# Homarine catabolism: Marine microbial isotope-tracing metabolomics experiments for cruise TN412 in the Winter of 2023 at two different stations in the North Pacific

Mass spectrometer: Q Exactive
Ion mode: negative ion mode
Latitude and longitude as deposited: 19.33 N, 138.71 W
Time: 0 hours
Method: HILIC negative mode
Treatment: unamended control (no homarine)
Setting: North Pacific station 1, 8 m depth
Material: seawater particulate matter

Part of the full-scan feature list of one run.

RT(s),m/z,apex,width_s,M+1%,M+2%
675,179.056,1.6e5,9,-,-
675,356.983,8.2e4,11,-,-
675,208.902,7.4e4,33,-,-
675,226.869,5.0e4,22,-,-
675,286.107,4.4e4,12,-,-
675,327.486,3.5e4,12,-,-
675,498.325,2.7e4,17,-,-
675,358.981,2.4e4,15,-,-
675,190.936,2.1e4,19,-,-
675,598.494,2.1e4,7,-,-
675,381.488,2.0e4,12,-,-
675,624.994,1.9e4,11,-,-
675,302.981,1.7e4,10,-,-
675,568.997,1.7e4,8,-,-
675,834.679,1.3e4,7,-,-
675,89.006,9.6e3,7,-,-
676,286.880,2.1e5,44,-,-
676,129.018,1.3e5,15,-,-
676,112.998,9.9e4,40,-,-
676,330.482,6.8e4,17,-,-
676,68.995,6.7e4,40,-,-
676,462.990,6.5e4,11,-,-
676,355.985,6.4e4,10,-,-
676,130.050,6.1e4,32,-,-
676,210.899,5.3e4,31,-,-
676,91.966,5.1e4,14,-,-
676,199.970,4.7e4,16,-,-
676,461.992,3.3e4,10,-,-
676,411.984,2.9e4,15,-,-
676,491.489,2.9e4,9,-,-
676,332.479,2.8e4,6,-,-
676,694.002,2.7e4,11,-,-
676,497.659,2.6e4,9,-,-
676,515.993,2.5e4,22,-,-
676,597.495,2.3e4,7,-,-
676,784.004,2.1e4,11,-,-
676,249.055,1.6e4,15,-,-
677,144.969,1.6e5,16,-,-
677,125.945,1.2e5,16,-,-
677,123.948,1.1e5,16,-,-
